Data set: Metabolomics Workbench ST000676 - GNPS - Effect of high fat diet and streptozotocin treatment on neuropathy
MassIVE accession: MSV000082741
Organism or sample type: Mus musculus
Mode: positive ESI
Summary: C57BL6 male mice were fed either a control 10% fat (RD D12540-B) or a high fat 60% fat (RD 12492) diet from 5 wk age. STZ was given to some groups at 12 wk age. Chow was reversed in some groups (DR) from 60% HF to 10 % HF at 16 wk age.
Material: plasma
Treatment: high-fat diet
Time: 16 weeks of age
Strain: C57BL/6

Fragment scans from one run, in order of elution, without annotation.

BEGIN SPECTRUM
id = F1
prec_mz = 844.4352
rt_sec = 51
	119.0856  67
	263.1236  72
	279.1221  181
	281.1362  42
	395.1909  50
	413.1957  686
	415.2113  999
	430.2214  360
	432.2402  312
	437.1960  64
	438.2071  54
	844.4282  519
END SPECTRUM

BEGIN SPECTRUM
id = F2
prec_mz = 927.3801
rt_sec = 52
	453.1602  158
	513.1783  999
	867.3630  642
	927.3831  943
END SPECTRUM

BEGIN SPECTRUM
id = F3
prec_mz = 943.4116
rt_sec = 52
	437.1944  300
	438.1960  41
	473.1451  535
	529.2084  999
	883.3373  58
	943.4096  899
END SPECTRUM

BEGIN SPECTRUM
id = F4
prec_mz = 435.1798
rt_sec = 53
	119.0845  167
	120.0888  171
	121.0930  55
	135.0800  85
	136.0813  62
	417.2169  42
	418.2192  999
END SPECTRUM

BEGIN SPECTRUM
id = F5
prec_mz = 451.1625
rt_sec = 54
	83.0512  14
	119.0863  42
	120.0895  31
	135.0707  11
	147.0192  17
	165.0316  26
	173.0787  12
	175.0136  40
	181.0224  14
	231.0783  18
	275.0705  28
	313.1142  23
	321.0230  16
	331.1293  191
	339.0166  11
	339.0377  38
	369.1920  17
	377.0893  65
	387.1942  91
	391.1646  9
	395.0991  233
	433.1567  106
	434.1833  165
	442.7971  11
	451.1638  999
END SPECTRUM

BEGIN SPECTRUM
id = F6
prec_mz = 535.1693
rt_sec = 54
	437.1964  132
	453.1662  999
	475.1478  224
	535.1655  698
END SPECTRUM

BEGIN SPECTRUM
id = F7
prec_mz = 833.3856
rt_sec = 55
	419.1820  999
	437.1923  289
	833.3884  412
END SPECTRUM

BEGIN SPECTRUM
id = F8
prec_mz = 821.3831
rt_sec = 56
	407.1824  759
	437.1926  999
	453.1697  55
	821.3840  512
END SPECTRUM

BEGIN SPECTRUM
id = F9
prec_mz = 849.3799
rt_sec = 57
	415.2182  60
	416.2154  100
	417.2191  99
	418.2221  59
	433.2409  42
	434.2431  42
	435.1659  999
	437.1920  597
	453.1679  186
	849.3798  537
END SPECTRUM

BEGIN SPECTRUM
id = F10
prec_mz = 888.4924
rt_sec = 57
	119.0859  100
	261.1109  200
	263.1281  227
	397.2036  76
	415.2094  148
	432.2338  75
	439.2472  663
	456.2733  52
	457.2573  162
	473.2639  83
	474.2831  999
	888.4900  633
END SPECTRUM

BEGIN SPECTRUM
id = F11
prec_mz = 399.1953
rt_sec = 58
	119.0853  236
	227.0495  82
	235.1477  60
	283.1087  47
	287.0676  177
	317.1164  59
	343.1303  999
	399.1972  951
END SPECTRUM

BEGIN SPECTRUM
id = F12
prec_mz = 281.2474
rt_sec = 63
	133.0678  60
	135.0802  43
	149.0222  619
	150.0257  898
	151.0278  999
	206.0898  88
	207.0910  175
	245.2258  43
	263.2395  71
	281.2485  226
END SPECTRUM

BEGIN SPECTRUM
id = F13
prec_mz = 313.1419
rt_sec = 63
	91.0541  825
	149.0217  999
	205.0852  424
	239.0663  47
	269.0327  41
	277.2336  44
	313.1429  679
END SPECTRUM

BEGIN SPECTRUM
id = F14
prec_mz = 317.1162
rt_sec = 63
	246.2285  85
	254.2558  59
	256.9624  74
	264.2393  121
	281.2485  87
	282.2502  999
	300.2631  619
	317.1140  743
END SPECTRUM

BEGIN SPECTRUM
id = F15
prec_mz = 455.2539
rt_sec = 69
	59.0622  342
	397.1951  26
	455.2531  999
END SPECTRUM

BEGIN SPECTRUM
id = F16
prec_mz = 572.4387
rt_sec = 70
	89.0583  20
	104.1069  36
	133.0874  63
	161.1163  18
	177.1118  37
	184.0738  161
	185.0791  89
	185.1953  15
	186.0765  86
	186.0869  13
	187.0809  39
	188.0737  10
	229.2158  16
	265.1626  13
	294.2138  12
	309.1891  13
	415.2582  50
	469.2443  12
	511.3994  16
	513.3435  12
	537.4257  17
	542.3273  50
	552.3251  13
	554.3345  80
	555.4148  245
	570.5287  17
	572.4337  999
END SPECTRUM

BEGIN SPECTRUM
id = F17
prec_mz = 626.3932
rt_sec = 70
	184.0730  146
	550.3300  72
	568.3406  999
	626.3949  152
END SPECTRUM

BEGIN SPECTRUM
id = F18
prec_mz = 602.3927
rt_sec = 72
	184.0732  168
	526.3309  52
	544.3410  999
	602.3937  165
END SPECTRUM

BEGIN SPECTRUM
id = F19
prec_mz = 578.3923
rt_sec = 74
	184.0726  176
	502.3263  60
	520.3392  999
	578.3925  157
END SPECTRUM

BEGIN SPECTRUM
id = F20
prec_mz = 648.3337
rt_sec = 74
	485.2017  177
	507.2477  400
	566.3212  999
	588.3008  175
	590.3245  56
END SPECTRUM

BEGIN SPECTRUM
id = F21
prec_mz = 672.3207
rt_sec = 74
	509.2075  225
	531.2493  392
	544.3448  51
	590.3209  999
	612.3047  192
	655.3203  242
	672.3253  891
END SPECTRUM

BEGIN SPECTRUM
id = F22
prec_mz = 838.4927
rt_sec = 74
	104.1068  68
	184.0740  115
	424.3350  171
	483.2422  150
	507.2460  187
	508.2563  71
	520.3372  151
	531.2507  245
	532.2544  66
	542.3203  667
	543.3235  282
	544.3369  277
	545.3451  84
	566.3254  934
	567.3190  303
	568.3341  199
	568.3535  120
	569.3466  169
	590.3215  999
	591.3221  270
	838.4885  987
END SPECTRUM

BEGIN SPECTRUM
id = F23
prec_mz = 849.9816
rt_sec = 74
	483.2455  47
	507.2455  96
	531.2436  161
	532.2496  50
	542.3207  230
	566.3170  416
	567.3103  52
	568.3418  134
	590.3145  999
	591.3331  101
	849.9937  344
END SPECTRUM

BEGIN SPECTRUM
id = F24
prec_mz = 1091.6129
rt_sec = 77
	507.2503  54
	544.3416  48
	566.3209  999
	590.3228  329
END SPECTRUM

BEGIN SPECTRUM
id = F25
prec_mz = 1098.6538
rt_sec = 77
	184.0717  10
	520.3400  45
	521.3431  17
	542.3207  54
	543.3224  21
	544.3388  59
	545.3404  19
	566.3218  45
	567.3256  14
	568.3380  46
	569.3400  12
	590.3203  44
	1039.6682  34
	1040.6738  129
	1061.6626  47
	1062.6639  32
	1063.6676  74
	1085.6680  88
	1086.6510  63
	1087.6682  214
	1088.6685  35
	1098.6565  999
END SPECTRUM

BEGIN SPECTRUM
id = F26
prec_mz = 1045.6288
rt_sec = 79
	520.3398  999
	544.3395  342
	568.3367  59
	1045.6283  715
END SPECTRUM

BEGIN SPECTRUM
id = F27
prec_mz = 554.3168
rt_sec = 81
	104.1058  94
	146.9794  41
	184.0717  448
	367.1907  60
	385.2740  111
	413.2687  837
	479.1860  76
	483.2465  369
	496.3375  862
	503.1883  372
	504.1919  52
	507.2511  411
	521.2027  54
	542.3205  999
	543.3279  125
	544.3442  237
END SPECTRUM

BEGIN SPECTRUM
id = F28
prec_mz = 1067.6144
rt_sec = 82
	483.2494  49
	520.3384  80
	521.3418  51
	542.3217  999
	566.3218  304
END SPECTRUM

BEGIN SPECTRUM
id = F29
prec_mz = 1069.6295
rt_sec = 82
	544.3394  999
	568.3387  161
	1069.6293  768
END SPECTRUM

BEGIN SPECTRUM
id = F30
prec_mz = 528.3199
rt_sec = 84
	356.2859  52
	385.2771  96
	386.2739  84
	387.2839  999
	510.2894  369
END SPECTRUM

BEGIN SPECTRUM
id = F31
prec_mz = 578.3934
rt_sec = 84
	184.0727  109
	502.3280  79
	520.3393  999
	578.3939  141
END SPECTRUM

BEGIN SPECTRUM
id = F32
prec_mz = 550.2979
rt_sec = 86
	86.0951  60
	104.1095  269
	119.0862  92
	120.9637  48
	161.0206  48
	164.0085  42
	184.0766  89
	185.0769  86
	186.0787  45
	203.1796  47
	237.1629  117
	295.1115  56
	311.2650  96
	319.1972  58
	367.2811  63
	387.2935  43
	409.2714  242
	437.2054  45
	438.1916  46
	447.2461  115
	449.1500  242
	473.2704  71
	489.2305  108
	490.2586  72
	491.2428  48
	491.2686  632
	491.2903  353
	507.2291  394
	507.2510  653
	518.1595  50
	520.1952  99
	533.2115  75
	533.2525  436
	533.2870  188
	542.3448  51
	550.3025  999
END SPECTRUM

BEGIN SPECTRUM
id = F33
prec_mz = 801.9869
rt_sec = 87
	459.2467  44
	483.2508  170
	518.3192  268
	520.3452  139
	521.3289  44
	542.3225  999
	543.3329  96
	544.3269  62
	544.3474  48
	566.3253  217
	568.3257  46
END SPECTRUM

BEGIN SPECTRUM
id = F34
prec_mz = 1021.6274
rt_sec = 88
	496.3378  216
	520.3403  757
	544.3375  62
	1021.6363  999
END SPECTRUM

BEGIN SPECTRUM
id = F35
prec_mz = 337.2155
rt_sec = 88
	59.0621  999
	279.0918  164
	279.2300  93
	337.2115  519
END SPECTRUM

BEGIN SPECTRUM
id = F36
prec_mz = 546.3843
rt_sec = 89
	104.1070  127
	124.9993  43
	184.0726  999
	528.3455  360
END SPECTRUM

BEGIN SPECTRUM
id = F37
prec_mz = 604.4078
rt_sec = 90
	184.0727  135
	528.3463  50
	546.3553  999
	604.4050  201
END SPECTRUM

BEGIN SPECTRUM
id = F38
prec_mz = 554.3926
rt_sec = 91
	184.0729  206
	478.3298  89
	496.3397  999
	554.3938  143
END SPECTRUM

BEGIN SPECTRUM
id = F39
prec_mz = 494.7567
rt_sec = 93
	104.1094  91
	184.0723  999
	230.0028  90
	267.1601  146
	435.1686  248
	436.1747  62
	478.3318  325
END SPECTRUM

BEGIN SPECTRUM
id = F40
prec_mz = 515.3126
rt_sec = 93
	86.0972  8
	104.1077  90
	162.9449  19
	184.0750  11
	236.9868  6
	240.0972  23
	313.2738  33
	316.9523  8
	346.0132  6
	419.1893  20
	419.2513  11
	431.1854  32
	432.1955  7
	475.2155  23
	476.7772  8
	478.2629  39
	478.3281  142
	479.3330  14
	485.7775  49
	486.2749  8
	506.3120  6
	513.6672  11
	515.3138  999
END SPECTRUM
